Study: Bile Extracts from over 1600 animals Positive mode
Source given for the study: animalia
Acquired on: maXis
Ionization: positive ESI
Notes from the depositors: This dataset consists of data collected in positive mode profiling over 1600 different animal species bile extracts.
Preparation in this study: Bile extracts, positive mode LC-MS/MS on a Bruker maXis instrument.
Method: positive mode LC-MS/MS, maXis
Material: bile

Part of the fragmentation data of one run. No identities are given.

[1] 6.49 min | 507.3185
127.038 999
135.005 538
176.066 468
259.121 442
350.931 436
374.171 442
381.178 468
421.220 500

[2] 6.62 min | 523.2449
142.912 90
142.939 999
144.937 118
155.033 42
160.947 42
184.074 61
190.926 59
277.196 43
521.289 83
523.241 570

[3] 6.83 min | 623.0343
125.994 82
269.936 77
289.946 84
290.933 97
331.953 128
351.964 103
373.963 73
393.972 293
413.980 200
415.976 158
455.986 275
475.995 218
477.989 399
478.994 73
540.003 999
541.001 105
558.015 351
623.032 765

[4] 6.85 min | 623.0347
287.950 67
290.930 72
291.936 77
309.953 73
331.950 169
351.960 142
393.972 237
413.980 157
415.972 161
455.992 188
457.983 112
475.994 239
477.991 285
540.006 999
541.011 89
558.018 383
559.018 70
623.032 913

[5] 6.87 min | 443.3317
265.107 47
443.326 999

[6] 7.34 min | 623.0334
289.944 114
331.958 137
333.946 84
351.963 138
353.951 136
393.973 300
395.965 86
413.976 239
415.971 191
455.987 316
457.988 145
475.997 386
477.985 481
478.981 80
540.002 999
541.009 145
558.016 425
623.030 999

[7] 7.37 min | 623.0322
168.008 61
269.943 84
289.938 64
331.960 99
333.956 92
351.963 73
353.953 61
393.971 223
413.976 142
415.970 197
455.985 293
457.987 64
475.993 289
477.989 427
540.007 999
541.009 106
558.018 313
623.027 718

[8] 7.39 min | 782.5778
132.965 70
146.981 614
184.073 999
185.046 70
200.953 80
242.947 124
265.247 67
310.927 88
378.921 99
440.893 66
462.894 70
577.499 80
578.517 81
599.498 130
600.502 109
723.501 114
724.489 77
780.591 69

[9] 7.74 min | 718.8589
125.005 49
135.002 42
174.952 140
184.032 86
184.074 999
200.949 131
226.950 108
242.941 116
244.979 47
270.978 52
310.931 112
313.032 46
378.922 62
446.900 48
582.848 39

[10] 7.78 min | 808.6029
104.109 40
125.002 44
146.979 161
184.076 999
185.079 88
200.951 101
226.955 64
336.923 35
378.919 35
404.922 54
624.558 38
624.594 45
625.519 47
625.564 76
626.582 47
749.509 36
750.562 40
808.592 58

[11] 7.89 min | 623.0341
269.938 88
274.939 71
289.942 91
331.955 148
351.960 83
353.957 75
393.955 85
393.978 121
413.979 205
415.974 159
455.991 164
457.986 73
475.994 172
477.986 415
540.007 999
540.998 127
558.017 337
623.035 709

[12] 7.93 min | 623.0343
200.953 92
274.938 103
289.940 110
331.958 122
349.968 88
351.967 99
393.967 297
394.966 79
413.980 166
415.973 123
455.989 172
457.985 77
475.994 299
477.988 358
540.005 727
541.007 97
558.018 479
623.030 999

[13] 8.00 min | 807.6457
146.984 144
158.961 82
184.076 999
185.081 69
200.955 69
216.921 40
226.953 48
235.043 37
334.848 38
336.924 40
404.915 38
624.567 222
625.523 88
625.569 113
626.521 65
626.583 67
748.559 128
749.569 75

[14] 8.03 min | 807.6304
146.962 45
146.985 211
158.970 46
184.073 999
185.072 73
200.954 132
226.953 70
624.529 76
624.566 130
625.518 80
625.563 83
626.575 34
748.464 44
748.533 87
748.588 64
749.524 72
749.584 52
750.589 43

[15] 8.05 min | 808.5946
134.999 42
146.985 188
184.073 999
185.070 73
200.957 57
226.954 44
242.933 33
260.955 43
336.907 38
603.530 45
624.523 69
624.559 135
625.521 66
626.513 32
748.560 92
749.473 48
749.554 50
750.591 35

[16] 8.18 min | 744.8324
125.002 50
134.998 40
158.963 103
161.133 36
163.045 41
184.032 54
184.074 999
185.075 63
200.952 522
226.955 162
270.982 45
336.931 182
348.919 36
378.910 54
404.906 38
413.269 66
414.267 57
472.912 54

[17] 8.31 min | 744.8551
184.073 999
185.076 58
200.953 765
201.952 38
226.951 145
268.954 35
270.978 40
336.914 149
472.896 51
530.851 36

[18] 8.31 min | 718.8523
134.023 61
158.965 122
174.923 90
174.956 345
183.991 65
184.027 73
184.072 999
184.885 104
185.068 83
200.954 401
226.951 152
242.939 142
252.862 60
310.922 410
320.861 108
336.928 83
378.917 106
446.901 69

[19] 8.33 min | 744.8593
158.968 50
184.074 999
185.074 126
200.952 599
201.953 53
206.917 42
226.946 82
264.938 43
268.926 34
269.867 33
270.976 34
336.863 51
336.926 187
404.857 47
404.888 52
404.912 44
472.900 51
540.895 36

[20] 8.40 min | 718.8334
158.960 70
174.932 61
174.953 273
184.074 999
200.948 317
226.946 167
242.942 309
243.940 79
243.994 65
244.986 79
310.923 313
320.870 71
336.923 105
378.900 128
381.296 73
391.202 67
404.918 79
462.881 54

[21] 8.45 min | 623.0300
216.915 106
216.938 119
226.950 96
269.928 132
331.948 119
351.966 141
353.955 143
354.937 118
393.932 114
393.976 334
413.972 196
415.979 303
455.982 184
475.995 426
477.985 382
540.005 999
558.018 429
623.024 926

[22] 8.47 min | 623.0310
200.950 151
216.923 222
226.952 135
289.952 118
291.937 107
331.953 238
393.951 152
413.975 205
415.966 224
455.973 222
475.970 112
475.989 149
477.991 399
494.009 113
540.004 999
541.014 195
558.014 272
623.028 791

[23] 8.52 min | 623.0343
216.921 96
226.951 247
291.935 90
331.956 130
333.958 82
351.956 115
352.945 127
393.966 363
413.978 264
415.972 268
455.987 200
475.996 271
477.984 428
539.903 110
539.996 999
541.014 80
558.006 228
623.030 757

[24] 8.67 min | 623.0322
158.964 159
200.950 138
216.919 324
226.943 126
267.943 117
289.945 181
331.948 122
351.956 117
393.971 360
413.969 208
415.973 197
455.986 258
475.987 192
477.982 323
540.005 961
541.015 263
558.023 221
623.032 999

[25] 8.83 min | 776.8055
158.967 132
174.946 94
184.074 198
200.955 999
226.951 355
232.911 123
242.946 116
244.979 64
310.843 61
310.926 130
320.853 67
336.923 198
368.885 73
378.918 119
380.963 62
436.874 84
446.889 67
773.611 82

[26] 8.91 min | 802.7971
146.982 70
158.966 402
184.074 181
184.896 64
200.955 394
218.918 89
226.951 999
326.907 85
336.917 108
362.921 138
394.872 100
404.924 75
462.792 79
462.860 109
528.750 66
530.861 81
624.558 68
800.635 68

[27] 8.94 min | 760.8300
158.963 140
184.074 999
185.077 84
200.952 245
216.923 239
218.908 53
226.953 534
286.964 76
336.932 103
352.902 61
354.889 51
362.941 47
378.925 66
418.972 44
420.822 69
420.885 45
488.894 46
489.761 47

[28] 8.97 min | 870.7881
158.964 154
200.955 261
216.924 74
226.901 128
226.953 999
294.947 83
310.893 65
326.893 77
336.921 124
362.913 87
378.816 63
394.860 75
394.892 65
396.885 118
404.905 77
460.870 73
462.863 93
472.876 73

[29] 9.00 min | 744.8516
125.002 34
158.969 58
184.049 45
184.073 124
200.910 66
200.955 999
216.923 70
218.929 60
226.948 115
268.931 90
270.954 69
336.928 305
349.189 39
404.814 31
404.913 45
430.899 42
540.890 32
541.822 44

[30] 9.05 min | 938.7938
158.961 175
200.953 130
226.906 130
226.952 999
232.900 76
242.942 70
326.896 125
336.925 199
362.913 141
394.891 133
395.884 78
396.855 65
396.887 96
404.916 103
462.879 100
498.905 76
598.828 91
936.786 63

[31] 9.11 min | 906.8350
135.005 47
158.965 114
200.957 104
216.915 79
226.923 197
226.952 999
294.936 101
336.931 72
360.855 35
362.930 338
366.889 36
394.858 37
430.864 54
430.907 153
446.900 52
472.892 43
598.718 36
707.511 40

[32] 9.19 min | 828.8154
158.967 384
190.926 81
200.954 253
216.922 340
217.930 80
218.923 234
226.878 94
226.951 999
270.974 80
294.930 97
311.945 78
336.923 139
352.897 209
362.923 162
420.788 82
420.852 158
420.888 96
430.916 75

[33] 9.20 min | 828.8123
158.967 210
200.947 113
216.924 306
218.920 141
226.952 999
227.956 80
294.934 55
310.920 56
312.036 49
336.919 106
352.897 128
362.922 93
420.792 53
420.869 152
430.912 82
488.865 62
490.927 53
556.849 51

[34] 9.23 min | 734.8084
158.964 190
159.977 54
184.074 128
190.911 90
200.953 634
216.926 244
226.952 999
227.966 70
294.936 66
326.896 111
328.929 71
329.243 60
336.923 86
396.875 62
397.028 61
408.906 55
561.396 58
698.822 55

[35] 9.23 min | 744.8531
135.007 87
158.963 38
184.063 27
200.952 999
216.917 58
218.906 48
218.968 29
226.909 26
226.954 213
243.937 39
268.938 47
270.975 100
336.928 278
404.920 65
412.849 27
465.768 26
472.895 33
474.908 31

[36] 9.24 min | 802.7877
135.009 104
158.967 431
200.952 425
216.939 85
226.951 999
294.937 90
310.920 80
326.898 143
336.911 66
336.940 98
362.928 81
394.878 85
430.903 100
446.912 54
462.869 59
464.855 60
598.834 59
799.612 64

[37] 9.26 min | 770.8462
135.001 36
158.966 223
184.074 42
200.954 145
216.919 49
226.953 999
228.941 28
294.934 62
298.005 27
312.831 28
336.928 46
341.204 28
362.846 38
362.926 152
369.892 38
373.236 35
378.918 32
430.898 32

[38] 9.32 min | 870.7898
158.927 64
158.963 228
174.946 87
200.957 354
205.000 61
218.915 64
226.950 999
243.935 75
294.947 85
310.934 113
326.898 164
336.931 161
362.931 192
368.881 62
430.904 89
472.866 73
668.886 74
734.660 62

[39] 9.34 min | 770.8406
134.997 53
158.966 161
200.954 120
216.925 54
218.897 48
218.928 48
226.949 999
227.956 84
270.976 38
294.941 98
298.011 40
362.847 51
362.927 141
394.883 45
430.837 59
430.908 73
498.906 45
635.549 40

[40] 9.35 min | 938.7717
158.967 300
200.953 237
226.954 999
268.943 101
270.977 84
294.933 110
326.894 179
336.921 188
362.893 130
362.923 309
394.890 107
404.905 123
430.916 124
530.857 128
532.858 126
666.854 77
936.756 97
938.781 103

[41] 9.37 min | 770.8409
158.965 208
200.956 107
216.923 57
226.951 999
227.963 45
270.988 25
294.864 29
294.936 110
295.938 26
336.931 55
362.932 147
363.922 34
405.258 36
428.905 24
430.830 39
430.916 112
498.886 29
569.385 33

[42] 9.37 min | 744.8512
135.006 69
158.966 102
184.075 77
200.953 999
201.955 44
207.069 32
216.902 42
216.922 43
226.952 280
268.936 34
270.979 39
294.922 34
336.928 321
345.177 38
404.918 137
463.211 33
472.903 45
540.891 34

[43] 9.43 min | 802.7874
158.967 260
200.954 441
201.959 63
216.936 65
226.912 142
226.953 999
227.959 77
270.971 54
294.941 96
326.896 102
336.916 120
362.885 54
362.924 225
394.883 64
404.904 107
430.911 113
464.868 64
734.587 56

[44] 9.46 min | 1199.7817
158.968 50
200.957 59
216.927 47
226.948 436
294.931 50
355.074 55
362.927 113
420.865 55
430.913 61
459.178 44
462.862 47
498.903 84
522.855 40
624.823 50
624.874 72
692.843 64
794.774 50
1199.779 999

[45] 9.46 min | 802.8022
158.964 134
184.074 75
200.954 498
216.921 104
226.950 999
270.989 75
285.023 66
326.902 73
336.926 139
362.923 47
394.882 79
430.911 183
431.927 50
533.091 61
585.547 45
666.854 45
691.526 47
734.670 70

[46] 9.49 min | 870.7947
158.964 190
200.955 409
216.919 135
226.953 999
231.063 46
294.942 115
301.197 50
326.885 67
328.887 66
336.933 207
362.928 282
394.878 89
430.912 183
462.872 52
530.873 47
566.871 49
734.645 62
734.692 71

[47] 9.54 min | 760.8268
158.966 191
184.075 161
200.956 204
216.922 405
218.922 179
226.955 999
227.962 52
228.962 41
243.940 46
286.043 69
294.943 42
335.228 42
336.927 45
352.905 119
354.874 41
362.917 61
420.898 65
422.878 45

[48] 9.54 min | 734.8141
137.101 44
158.964 264
184.075 54
200.954 338
206.885 41
216.923 49
226.955 999
256.954 47
270.973 73
326.885 44
336.928 86
362.924 121
394.859 61
394.877 80
396.874 53
430.919 43
431.888 42
434.870 42

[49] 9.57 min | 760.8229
158.962 191
200.932 62
200.954 76
216.924 505
217.961 34
218.913 122
226.950 999
227.954 47
284.916 87
294.931 52
302.920 33
352.899 179
354.897 58
362.890 45
362.926 68
364.895 33
420.875 54
556.775 33

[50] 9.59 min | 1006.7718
158.964 226
200.950 210
216.928 121
226.952 999
227.958 76
294.940 90
310.930 87
326.892 72
336.928 77
352.889 71
362.928 370
404.903 73
430.909 197
462.860 122
498.905 72
540.877 115
566.897 112
598.855 73

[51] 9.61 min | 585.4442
135.004 93
158.966 185
176.026 71
176.058 50
184.895 61
200.942 68
213.009 57
216.899 95
216.924 99
226.952 293
244.972 108
333.155 61
511.375 46
529.370 83
544.040 44
585.450 999

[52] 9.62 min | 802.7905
158.967 135
200.956 440
216.924 82
226.950 999
227.953 101
258.903 64
260.943 56
270.975 55
294.916 57
294.942 50
326.899 61
362.909 125
395.897 77
430.914 124
549.489 79
734.666 65
799.673 79
800.685 100

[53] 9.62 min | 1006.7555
158.961 186
200.954 188
226.953 999
270.962 72
294.944 67
310.927 66
336.929 198
362.922 249
394.888 210
404.908 119
430.913 246
462.862 73
462.957 63
472.915 60
530.839 138
566.895 140
668.897 78
938.771 67

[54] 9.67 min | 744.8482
158.966 56
184.070 28
200.889 27
200.954 999
216.922 31
218.918 31
226.951 210
236.177 28
243.939 34
270.975 100
294.943 27
336.898 107
336.932 208
404.923 70
405.921 27
472.880 29
484.944 29
742.604 30

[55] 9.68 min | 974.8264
135.009 43
158.963 43
200.956 85
216.927 60
226.952 999
227.956 127
294.941 164
336.935 63
362.863 38
362.923 404
363.935 58
404.907 82
430.915 440
431.926 46
438.868 51
498.894 60
500.891 42
566.882 97

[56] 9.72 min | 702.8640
158.931 24
158.963 282
175.031 25
200.950 44
226.951 999
294.935 26
298.015 29
362.929 128
430.900 29

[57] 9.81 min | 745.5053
158.962 152
200.845 58
200.895 93
200.953 999
221.158 67
226.954 219
262.885 58
268.937 58
270.978 141
329.243 61
336.923 352
404.908 162
556.751 55
675.557 60
676.585 70
685.402 126
685.438 180
686.441 103

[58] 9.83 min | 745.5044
135.003 78
158.966 124
200.953 999
210.998 53
226.948 226
268.909 50
269.993 60
270.981 109
336.928 349
378.147 54
404.917 177
406.911 52
472.891 97
542.952 52
675.577 66
677.606 72
685.362 78
685.438 202

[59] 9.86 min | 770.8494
158.965 123
200.951 46
216.924 38
226.910 69
226.952 999
227.955 50
243.950 23
294.941 64
362.923 132
430.905 42

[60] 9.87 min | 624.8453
158.962 150
200.955 121
216.926 244
218.917 231
226.953 380
289.944 45
309.947 43
331.040 41
342.369 41
393.955 63
395.984 40
455.962 41
477.969 67
477.997 85
540.001 184
540.975 81
622.029 999
623.014 133
